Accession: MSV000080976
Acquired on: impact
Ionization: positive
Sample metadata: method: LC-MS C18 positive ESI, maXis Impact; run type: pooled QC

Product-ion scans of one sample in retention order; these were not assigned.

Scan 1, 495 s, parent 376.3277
335.1689 999
353.1802 792
333.1534 479
351.1622 266
354.1823 204
336.1741 164
331.1363 157
334.1630 119
255.0710 95
374.3039 71
283.1106 69
215.0564 63
352.1735 63
337.1740 59

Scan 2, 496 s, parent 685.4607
523.4118 999
331.3073 832
335.1700 637
523.9139 599
353.1821 505
175.1356 409
117.0947 388
426.2675 374
403.2345 332
313.2971 326
524.4157 298
367.2718 297
141.1678 267
408.2560 249

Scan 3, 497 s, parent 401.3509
109.0688 999
97.0692 659
383.3329 270
123.0846 156
299.2403 156
109.1057 109
95.0904 104
135.1213 103
107.0902 102
121.1055 95
365.3216 88
384.3371 86
149.1366 86
147.1208 84

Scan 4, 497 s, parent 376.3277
335.1691 999
353.1796 389
333.1569 324
351.1671 234
374.3067 220
336.1686 174
331.1395 138
354.1818 136
334.1588 99
255.0714 88
184.9611 60
283.1024 56
337.1689 48
269.0861 47

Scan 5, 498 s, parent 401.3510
109.0693 999
97.0694 692
383.3329 227
123.0848 175
299.2391 154
147.1211 100
177.1317 96
95.0904 96
109.1053 94
149.1374 88
135.1212 87
121.1052 86
133.1054 83
110.0724 82

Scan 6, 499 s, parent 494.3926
491.3354 999
492.3401 874
173.0826 157
452.2632 107

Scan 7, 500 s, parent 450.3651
447.3073 999
425.2324 738
404.2171 450
259.0751 367

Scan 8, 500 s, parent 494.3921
491.3372 999
492.3367 740
492.3853 416

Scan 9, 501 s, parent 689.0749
523.4131 999
331.3057 995
523.9133 818
524.4142 467
313.2953 373
403.2367 311
332.3079 294
367.2695 293
524.9171 188
367.7732 178
366.7723 154
421.2413 129
349.3191 127
686.9516 121

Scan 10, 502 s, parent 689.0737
331.3048 999
523.4120 883
523.9120 715
524.4150 483
403.2346 328
313.2947 302
367.2723 225
332.3087 187
366.7738 136
421.2438 130
367.7720 127
524.9124 124
479.2308 111
461.2159 97

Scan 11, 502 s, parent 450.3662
447.3075 999
448.3109 856
404.2302 281
140.1476 165
407.2280 149
448.2007 149

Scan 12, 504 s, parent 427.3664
165.0948 999
322.3127 346
205.1267 178
191.1082 124
166.0986 118
149.0988 115
177.0947 112
203.1103 101
163.1156 88
323.3157 55
231.1389 55
175.1163 49
206.1316 43
189.1305 41

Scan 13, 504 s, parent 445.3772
165.0947 999
205.1243 227
231.1413 129
149.1005 128
191.1101 126
427.3582 118
203.1474 96
177.0927 94
203.1092 94
336.3294 87
121.1061 77
83.0909 77
442.3364 68
91.0604 67

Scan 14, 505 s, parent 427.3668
165.0942 999
322.3131 684
149.0986 187
323.3176 138
177.0943 129
191.1096 90
163.1162 88
166.0961 79
97.1070 78
147.1219 75
83.0928 72
203.1127 68
205.1281 67
294.3180 65

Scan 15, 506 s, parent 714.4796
117.0972 999
233.1758 683
175.1396 616
108.0899 591
685.4730 544
419.2272 521
133.0898 447
477.2687 447
103.0425 440
651.3987 431
157.1221 390
593.3553 350
389.2482 334
137.1094 322

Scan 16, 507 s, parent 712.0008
331.3049 999
523.9147 897
523.4083 673
175.1364 612
117.0946 582
524.4095 445
186.1267 382
157.1277 324
709.4426 323
332.3035 315
103.0421 299
708.4788 294
367.2703 270
99.0854 241

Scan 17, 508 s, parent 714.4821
117.0951 999
103.0424 325
175.1383 313
133.0902 299
177.1167 279
233.1787 265
186.1313 250
361.1820 238
89.0640 233
709.4390 227
651.3925 222
331.3018 216
563.3812 211
166.0936 207

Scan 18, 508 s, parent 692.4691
331.3054 999
523.9144 816
524.4152 558
523.4129 399
367.2725 394
689.5235 386
117.0956 372
175.1363 367
313.2979 344
524.9136 332
403.2341 328
332.3100 301
690.5253 201
133.0890 191

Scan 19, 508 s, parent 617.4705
617.4623 999
540.0072 145
477.9924 50
558.0146 49
393.9712 33
475.9907 30
415.9743 23
117.0955 21
613.9168 20
413.9751 17
455.9911 15
351.9617 15
331.9588 14
615.4152 14

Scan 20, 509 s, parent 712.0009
331.3056 999
523.9163 889
523.4120 813
524.4139 594
313.2955 395
175.1354 365
708.4755 361
709.1349 341
99.0856 241
697.5000 234
157.1273 232
709.4507 230
117.0964 216
524.9156 211

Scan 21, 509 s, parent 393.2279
347.1910 999
329.1790 737
327.1631 713
311.1680 332
307.1367 264
348.1954 213
309.1514 210
189.0085 191
174.9975 189
365.1967 189
328.1690 170
367.2017 169
325.1513 163
165.0387 116

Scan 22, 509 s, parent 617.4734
540.0085 999
558.0154 403
477.9904 399
475.9933 311
393.9704 251
455.9894 168
415.9772 159
413.9800 140
351.9644 125
583.3931 111
615.4423 105
133.0898 94
353.9597 77
289.9465 73

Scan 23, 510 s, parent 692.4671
689.5222 999
175.1376 675
523.9199 600
133.0910 589
117.0935 509
524.4154 436
690.5204 332
332.3069 330
375.2037 324
549.3254 324
177.1203 313
166.0939 309
99.0840 285
309.2833 276

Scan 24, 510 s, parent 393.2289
347.1919 999
327.1637 658
329.1810 607
311.1701 290
365.2029 282
309.1553 258
307.1384 235
348.1931 217
325.1507 196
189.0092 170
328.1679 165
330.1805 127
174.9926 122
173.0163 112

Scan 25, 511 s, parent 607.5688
369.3553 999
370.3563 250
285.2604 166
257.2292 144
203.1834 139
135.1203 136
149.1360 118
205.1990 115
189.1648 114
217.1985 107
163.1523 104
179.1835 104
243.2151 100
215.1828 92

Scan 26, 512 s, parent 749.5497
749.5414 999
711.9565 124
685.3257 74
747.5583 73
184.0791 68
347.1932 64
747.4818 50
141.1672 48
683.3064 41
369.3516 31
391.1912 30
85.1081 30
409.2961 28
365.1975 28

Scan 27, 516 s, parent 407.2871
251.1647 999
295.1553 853
277.1456 471
296.1606 122
339.2242 114
252.1614 109

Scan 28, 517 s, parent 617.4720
540.0068 999
477.9916 467
355.1934 443
558.0183 364
393.9771 216
455.9880 193
475.9959 161
415.9734 156
337.1793 137
615.4431 135
117.0954 125
331.9566 125
413.9763 116
333.9543 89

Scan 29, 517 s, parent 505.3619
355.1942 999
503.3331 515
356.1996 430
89.0629 379
337.1874 339
335.2212 288
207.0354 264
335.1659 264

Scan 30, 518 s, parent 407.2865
251.1675 999
295.1513 385
339.2223 288
277.1475 217
252.1673 182
256.2700 180
165.0160 163

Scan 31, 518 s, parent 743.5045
117.0970 999
740.5058 926
741.5084 550
103.0425 481
133.0890 465
175.1359 465
389.2520 434
477.2696 410
233.1792 357
157.1273 346
186.1268 341
709.4355 341
355.1957 326
593.3466 317

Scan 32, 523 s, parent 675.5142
672.4991 999
117.0963 612
507.4383 496
133.0885 463
175.1365 417
507.9365 414
673.4586 412
87.0505 403
673.5169 391
89.0639 338
157.1260 310
115.0815 300
177.1174 298
641.4263 263

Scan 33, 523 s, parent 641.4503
283.2650 999
311.2978 906
639.6144 383
638.6106 362
171.0165 360
284.2705 359
391.3102 287
117.0943 282
312.3030 271
389.2573 248
505.3365 239
133.0914 225
155.0233 211
332.2899 210

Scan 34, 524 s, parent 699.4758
175.1362 999
117.0946 753
89.0644 533
447.2604 520
133.0911 442
447.3025 417
679.4237 328
389.2580 309
360.3263 303
85.1082 288
147.1057 277
389.2136 275
537.4218 275
563.3392 271

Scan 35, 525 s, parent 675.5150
507.9379 999
133.0909 830
507.4408 685
672.4675 671
117.0964 628
175.1347 597
87.0474 536
85.1069 503
673.4509 489
508.4349 449
233.1780 435
177.1152 432
157.1230 419
99.0835 327

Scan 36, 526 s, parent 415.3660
151.0796 999
191.1102 222
152.0823 78
205.1255 69
192.1160 43
177.0958 42
123.0868 40

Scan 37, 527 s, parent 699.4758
360.3272 999
133.0906 350
117.0948 325
361.3275 253
175.1363 206
177.1184 196
355.0690 183
233.1790 169
447.2462 153
389.2111 117
99.0846 116
537.9276 110
221.1465 109
537.4437 104

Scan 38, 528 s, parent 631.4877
629.4545 999
117.0953 936
628.4718 669
357.0667 593
355.0781 559
89.0640 490
133.0904 466
177.1163 460
223.0675 419
628.4347 343
85.1046 336
233.1752 326
132.1081 313
447.3074 310

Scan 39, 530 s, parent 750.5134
711.9557 999
747.4916 944
747.5645 585
747.8242 538
748.1536 485
748.5062 441
117.0939 421
447.2933 364
133.0904 317
175.1343 317
101.1015 313
157.1264 292
549.3228 262
389.2481 255

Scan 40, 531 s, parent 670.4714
117.0947 999
447.2935 903
563.3753 838
389.2502 784
505.3409 752
133.0898 638
175.1348 550
89.0642 523
177.1169 482
621.4182 442
141.1681 406
448.2989 398
233.1774 351
507.9376 346

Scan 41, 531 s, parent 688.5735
331.3063 999
523.4120 881
523.9147 752
524.4144 370
367.2752 252
685.4725 252
403.2311 224
313.2961 193
332.3075 183
685.9649 173
524.9208 148
366.7706 146
367.7752 139
421.2448 135

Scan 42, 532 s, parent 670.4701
117.0949 999
447.2961 732
175.1372 591
389.2538 470
186.1292 439
563.3813 420
621.4194 400
311.2951 381
133.0892 322
505.3359 322
331.2110 308
89.0632 301
157.1271 284
390.2583 261

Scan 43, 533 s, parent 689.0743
331.3054 999
523.4144 936
523.9164 783
403.2355 350
313.2937 340
524.4155 338
367.2722 287
332.3057 225
524.9102 220
685.9652 208
133.0904 194
686.4597 156
685.4678 155
366.7743 147

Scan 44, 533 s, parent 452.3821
449.3371 999

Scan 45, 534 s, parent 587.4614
299.1391 999
133.0897 390
117.0953 271
79.0701 242
585.3998 238
175.1349 232
252.1601 228
389.2511 218
501.9039 215
186.1324 171
233.1772 169
331.3045 167
300.1446 165
89.0653 161

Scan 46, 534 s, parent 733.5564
729.9940 999
730.4884 577
730.9889 543
133.0903 404
117.0959 312
175.1376 264
729.4827 247
731.5253 247
731.4858 237
419.2724 217
131.0772 204
144.0830 203
146.0953 194
177.1144 192

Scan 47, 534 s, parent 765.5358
762.5865 999
763.5593 725
133.0895 591
447.2977 486
762.4968 446
117.0953 369
463.2908 345
177.1161 324
695.4537 315
99.0846 300
157.1091 274
763.1628 272
563.3783 251
761.8429 249

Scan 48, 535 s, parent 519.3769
517.3590 999
403.2283 530
324.3251 513
516.3779 508
244.9612 502
173.0757 436
447.2057 431

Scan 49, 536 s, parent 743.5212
739.9727 999
133.0901 716
117.0952 685
175.1369 665
709.4797 343
89.0656 332
593.3948 330
505.3344 318
141.1684 316
740.4846 316
447.2934 281
186.1276 272
536.3511 266
233.1805 243

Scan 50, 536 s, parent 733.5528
733.5436 999
730.4789 189
729.9910 138
730.9814 124
175.1351 66
117.0956 66
731.4873 53
133.0878 50
89.0661 46
177.1152 35
157.1261 32
447.2969 31
505.3346 30
729.4835 30

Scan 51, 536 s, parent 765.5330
762.5753 999
117.0950 817
133.0893 645
141.1694 510
761.5737 464
177.1176 384
762.4734 379
763.5620 366
199.2085 305
763.5168 294
175.1363 279
99.0837 274
371.2474 264
621.4157 254

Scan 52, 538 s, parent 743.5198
117.0940 999
141.1682 988
133.0916 927
177.1141 822
740.4791 597
175.1379 578
741.4911 571
147.1051 563
89.0663 522
132.1062 477
311.3013 469
739.9807 462
331.2097 409
85.1055 383

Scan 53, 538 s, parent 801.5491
117.0954 999
99.0837 699
175.1361 549
157.1066 425
133.0887 356
651.3961 349
709.4335 316
767.4767 312
157.1238 303
593.3538 293
141.1682 282
175.0994 236
233.1785 226
389.2523 224

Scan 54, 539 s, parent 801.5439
117.0961 999
115.0807 730
389.2556 720
361.1849 628
447.2950 625
233.1797 618
767.4823 566
175.1390 543
133.0898 541
535.3104 496
563.3759 466
108.0905 446
505.3441 424
186.1273 414

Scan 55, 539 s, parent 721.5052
718.4724 999
117.0960 786
141.1686 424
718.1323 424
718.8019 420
175.1347 368
89.0654 366
99.0871 347
389.2556 338
719.4916 333
447.2995 330
233.1838 310
549.3626 284
177.1177 268

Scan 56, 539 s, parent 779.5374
777.5638 999
175.1368 432
693.9903 407
117.0955 327
157.1263 272
233.1780 261
389.2513 201
103.0433 198
186.1246 197
133.0895 191
549.3242 181
331.2131 177
665.4034 168
87.0478 159

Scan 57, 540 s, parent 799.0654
117.0957 999
795.5375 903
796.5408 618
796.0475 560
767.4919 521
99.0842 488
233.1810 454
796.5029 446
796.1926 439
175.1367 433
768.4799 407
141.1670 400
447.2908 387
709.4250 350

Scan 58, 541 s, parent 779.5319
777.5670 999
693.9914 321
117.0970 183
175.1372 141
177.1183 117
777.1653 111
389.2494 107
186.1269 107
549.3306 106
133.0877 92
776.4831 84
115.0799 84
233.1759 84
157.1239 82

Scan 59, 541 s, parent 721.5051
718.4697 999
117.0955 944
175.1358 747
718.5477 673
99.0846 604
133.0897 601
718.7846 533
719.4724 495
718.1378 491
177.1122 482
447.2919 466
89.0648 385
719.9754 362
141.1666 359

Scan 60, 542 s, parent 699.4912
117.0952 999
447.2935 987
505.3407 829
389.2544 761
133.0901 706
175.1368 669
563.3745 591
679.4614 537
371.2404 430
157.1086 428
233.1811 419
621.4194 344
331.2117 333
99.0845 317
